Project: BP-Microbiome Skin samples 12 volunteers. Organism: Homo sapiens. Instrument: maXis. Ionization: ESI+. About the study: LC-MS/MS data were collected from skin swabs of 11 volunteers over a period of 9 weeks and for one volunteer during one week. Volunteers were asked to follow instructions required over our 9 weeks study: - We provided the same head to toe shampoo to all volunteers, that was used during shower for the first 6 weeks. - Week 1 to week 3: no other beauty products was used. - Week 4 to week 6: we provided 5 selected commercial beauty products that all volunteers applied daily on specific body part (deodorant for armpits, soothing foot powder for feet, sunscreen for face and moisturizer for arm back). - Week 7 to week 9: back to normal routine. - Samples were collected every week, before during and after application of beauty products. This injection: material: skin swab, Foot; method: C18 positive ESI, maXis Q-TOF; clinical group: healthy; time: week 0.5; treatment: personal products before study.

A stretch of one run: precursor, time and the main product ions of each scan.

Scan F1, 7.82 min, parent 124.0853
105.962;41
124.086;100

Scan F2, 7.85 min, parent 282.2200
96.921;22
97.101;43
210.124;23
211.131;49
212.908;43
236.868;34
257.023;39
265.247;44
282.220;100

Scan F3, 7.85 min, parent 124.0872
88.956;48
124.085;100

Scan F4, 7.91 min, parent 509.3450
89.061;41
97.101;51
103.083;37
121.101;29
131.080;23
133.082;26
134.090;31
173.101;23
195.061;49
197.075;24
211.240;34
231.115;29
277.249;25
283.177;45
304.175;37
309.199;27
317.203;31
343.830;30
379.248;27
381.334;68
440.810;29
441.111;23
444.524;35
449.387;25
451.379;38
467.351;25
469.378;29
484.122;28
489.157;26
493.408;56
493.443;48
495.393;24
504.863;43
507.323;23
507.421;32
509.340;100

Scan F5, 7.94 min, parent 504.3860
107.965;30
111.080;47
117.092;39
128.082;44
158.959;27
185.009;17
205.154;35
213.108;100
215.171;34
220.063;68
231.134;45
232.117;35
243.080;30
250.179;49
301.204;42
301.850;31
309.269;32
313.277;33
314.045;16
320.862;26
341.886;30
344.800;21
363.951;22
367.712;27
367.891;27
383.940;21
386.718;20
388.844;32
389.157;12
392.211;41
434.854;16
459.277;14
463.068;26
469.347;41
470.350;38
470.421;37

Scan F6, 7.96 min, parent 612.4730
89.063;22
109.069;25
111.119;20
128.082;21
133.087;32
140.067;17
173.101;17
205.106;25
209.151;23
217.115;27
223.108;24
235.149;28
239.181;30
245.220;23
309.216;19
329.297;20
339.303;24
348.891;20
366.908;20
367.289;30
369.276;22
397.337;25
422.359;20
427.029;17
427.375;31
478.392;21
499.282;24
508.819;21
528.284;16
544.295;21
545.131;27
546.310;18
568.433;19
579.468;34
610.460;20
612.468;100

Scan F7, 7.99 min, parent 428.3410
82.948;19
158.964;16
168.038;13
205.203;16
226.948;19
227.072;16
257.910;12
268.909;9
272.976;17
290.929;13
315.806;14
316.336;17
319.753;2
324.191;15
324.327;13
339.322;12
380.810;11
389.200;22
392.195;12
394.414;19
409.350;12
425.281;13
425.917;10
425.945;6
426.438;12
428.343;100

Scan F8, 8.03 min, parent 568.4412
89.059;45
96.089;33
112.123;34
124.084;29
142.131;33
177.118;44
181.124;27
184.819;56
184.892;28
207.135;33
221.155;35
265.241;30
266.248;38
267.148;36
270.835;50
283.179;34
285.257;27
291.275;23
298.340;26
305.240;31
306.245;34
327.204;29
430.912;37
453.234;22
523.410;37
524.416;35
527.110;39
537.010;36
550.504;35
551.475;29
557.190;23
565.346;28
566.122;28
566.651;44
566.941;33
568.441;100

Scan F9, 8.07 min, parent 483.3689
97.099;23
101.976;22
109.105;25
125.093;26
143.109;17
161.102;28
164.939;24
171.095;20
177.115;13
189.013;27
189.106;19
207.109;14
210.185;18
233.032;13
239.244;22
243.167;16
307.227;19
309.038;14
313.281;15
337.091;18
353.824;15
380.407;20
382.336;19
399.198;12
411.747;24
426.446;25
429.366;15
435.363;40
436.372;16
464.365;25
465.402;25
479.532;15
480.411;15
481.335;13
481.392;19
483.368;100

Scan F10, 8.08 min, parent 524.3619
133.088;42
135.001;47
140.062;45
155.108;40
168.028;38
169.081;47
177.112;29
184.884;47
193.168;31
235.149;43
240.237;34
245.139;39
256.297;50
265.257;53
283.176;24
293.209;36
311.205;31
324.853;35
369.311;37
373.256;34
381.325;61
394.446;30
430.788;34
455.166;35
460.338;30
476.806;34
480.394;37
483.361;45
507.175;34
507.418;79
509.425;31
521.298;40
521.356;79
522.397;44
522.597;100
524.362;91

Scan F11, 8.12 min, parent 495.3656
80.947;51
95.090;37
131.069;36
136.075;36
140.062;39
151.013;39
168.046;28
171.054;4
188.947;39
193.082;24
200.123;32
219.149;37
270.315;10
276.836;41
290.041;27
301.187;7
315.276;33
317.918;26
347.778;36
373.698;53
378.815;20
379.326;4
389.275;20
435.347;20
439.359;25
464.300;30
479.310;24
479.397;10
493.325;29
493.444;20
495.367;100

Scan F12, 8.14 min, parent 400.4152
95.088;18
109.101;17
111.119;18
153.158;10
164.116;12
177.126;14
212.903;18
219.032;12
226.946;8
229.194;17
268.110;11
274.841;7
279.894;8
296.291;14
311.282;24
334.828;16
338.370;17
339.398;14
352.388;19
353.398;17
365.348;12
365.409;22
366.831;14
367.323;16
368.108;6
381.388;17
381.819;14
382.400;60
383.405;17
384.333;13
384.395;14
385.339;22
388.773;21
394.987;13
397.258;7
400.410;100

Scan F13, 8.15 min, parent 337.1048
89.091;95
135.114;73
195.963;58
205.157;100
299.881;67
303.032;65
308.909;82
321.298;67
335.207;72

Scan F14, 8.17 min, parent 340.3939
171.139;19
186.895;21
208.815;27
225.027;17
248.929;17
271.032;2
323.300;21
338.107;15
338.279;20
338.330;16
338.805;9
340.397;100

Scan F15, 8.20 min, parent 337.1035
74.937;26
89.057;6
101.054;20
119.089;13
145.113;26
151.145;20
156.990;20
158.987;21
200.852;8
202.871;12
207.167;17
322.193;14
337.104;100

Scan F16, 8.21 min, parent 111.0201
97.010;100

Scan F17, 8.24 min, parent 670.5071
81.037;20
89.061;46
90.977;26
102.068;31
111.082;19
121.101;26
125.129;17
133.085;18
147.113;21
149.089;21
176.137;22
213.109;22
244.175;18
251.179;25
272.264;21
283.179;20
290.214;25
337.102;19
343.317;25
366.885;24
370.798;20
458.340;25
498.904;19
505.345;24
537.720;19
544.165;27
563.368;17
595.610;20
603.691;22
604.908;17
625.457;18
651.492;23
654.525;19
666.623;20
668.987;21
670.508;100

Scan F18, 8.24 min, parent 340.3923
97.101;11
167.148;10
214.958;7
257.030;8
272.861;5
273.906;4
290.143;8
296.773;9
308.165;2
312.107;6
319.146;9
325.337;4
326.209;6
338.352;6
338.838;7
340.394;100

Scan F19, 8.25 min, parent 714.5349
80.949;59
109.063;39
116.079;46
157.092;39
184.895;41
194.918;36
227.224;38
239.067;60
241.100;44
253.182;41
268.961;53
271.028;42
282.146;40
283.109;50
345.206;34
383.288;39
406.255;37
420.196;31
421.775;44
446.706;31
503.287;53
506.861;33
507.358;100
527.348;33
540.711;50
566.472;35
570.525;44
581.273;39
643.963;39
649.454;34
676.473;54
689.002;35
695.488;47
700.767;37
702.441;46
711.464;36

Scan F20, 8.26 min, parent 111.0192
94.964;29
95.105;36
99.010;97
100.008;100
106.016;99
108.845;37
109.023;80

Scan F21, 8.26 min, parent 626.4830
125.033;75
133.090;80
149.130;63
150.098;62
173.093;75
177.110;92
184.887;95
215.063;71
260.307;57
260.859;66
279.225;75
283.176;85
294.947;80
303.222;68
311.302;100
343.324;78
369.207;91
369.784;60
371.219;68
377.280;62
388.843;66
399.217;74
459.818;57
465.852;63
469.351;69
495.397;69
514.696;62
567.404;57
580.755;54
581.441;66
581.791;60
608.403;66
623.470;55
624.434;68
624.488;69
624.876;80

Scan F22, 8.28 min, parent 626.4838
89.058;30
111.117;14
117.094;19
131.107;14
133.086;14
134.092;16
140.896;14
141.163;16
153.158;13
176.082;15
177.113;22
178.111;13
182.089;13
211.238;13
216.918;14
227.209;13
239.978;17
255.273;12
265.166;19
284.814;14
316.243;12
322.246;16
343.302;13
352.890;13
357.111;14
403.343;13
428.287;13
445.182;13
465.560;14
466.350;14
474.361;14
479.357;19
510.866;13
573.449;15
609.466;16
626.482;100

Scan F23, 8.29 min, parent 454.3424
127.078;41
137.132;36
177.117;36
184.880;40
188.158;48
189.152;25
196.124;38
201.131;38
265.218;28
284.821;48
299.203;47
310.346;33
315.240;25
317.925;51
322.800;38
324.280;22
335.225;14
388.471;12
400.298;20
407.329;30
414.267;24
452.363;32
452.514;100

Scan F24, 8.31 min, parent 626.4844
95.090;66
123.041;42
139.872;42
156.179;46
167.076;36
171.095;41
179.115;58
193.140;39
199.109;36
222.876;38
225.128;32
248.983;37
257.250;45
279.236;50
283.280;51
295.221;43
296.890;41
297.164;47
298.804;36
312.307;36
330.322;49
335.207;43
347.926;32
369.303;33
371.296;43
393.361;44
400.752;42
430.920;43
443.246;48
495.269;32
582.774;34
585.047;47
605.416;33
623.482;42
624.495;49
626.487;100

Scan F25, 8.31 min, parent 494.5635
99.117;26
115.111;20
137.123;15
185.883;18
188.115;20
223.123;16
225.890;5
242.287;19
270.894;15
273.111;18
301.933;21
327.247;18
352.748;17
358.740;11
378.826;26
381.280;13
429.848;21
448.827;15
451.708;5
452.477;13
457.787;16
469.343;20
472.911;9
473.413;7
476.389;14
478.444;19
492.535;10
494.561;100

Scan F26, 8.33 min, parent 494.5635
110.099;19
112.899;25
121.064;18
144.076;17
158.951;9
168.033;19
169.122;10
184.880;23
197.899;20
218.920;3
242.283;16
242.838;14
285.828;23
298.335;27
300.104;14
316.784;15
385.709;15
402.161;15
428.739;17
431.344;27
433.258;27
438.342;8
447.399;7
449.382;16
449.900;8
450.048;16
451.344;17
477.465;13
492.565;15
494.564;100

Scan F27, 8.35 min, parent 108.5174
89.010;100
92.049;92
98.016;98

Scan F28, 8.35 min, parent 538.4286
89.062;48
93.069;36
113.134;33
130.089;38
132.989;38
133.088;33
155.179;27
173.074;30
177.112;27
180.087;42
182.086;33
224.106;25
254.147;30
262.930;32
263.153;27
265.178;25
283.178;34
297.331;32
311.176;31
313.273;26
343.327;24
352.807;28
371.234;31
381.313;28
410.311;28
423.740;30
465.384;27
471.390;25
491.715;28
493.404;42
520.521;33
521.422;36
535.319;25
536.569;25
536.618;60
538.429;100

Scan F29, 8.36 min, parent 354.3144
117.068;51
147.088;24
158.971;25
167.111;31
213.120;33
213.143;27
215.141;22
216.918;24
216.941;35
228.126;26
228.956;25
242.841;21
284.294;33
305.768;31
313.315;37
314.319;10
329.300;35
331.207;31
331.303;100
333.309;40
336.324;21
340.035;8

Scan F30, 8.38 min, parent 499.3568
80.944;25
177.112;18
191.106;33
202.031;29
209.122;31
209.148;26
211.125;19
242.857;24
243.077;11
282.875;25
294.934;30
297.082;19
324.778;17
327.229;20
333.822;29
345.808;18
348.887;3
355.041;30
360.878;26
362.954;23
405.762;8
446.715;16
452.341;20
453.378;21
462.370;21
465.355;24
466.359;31
467.359;29
471.037;20
472.820;15
483.361;45
496.560;37
499.358;100
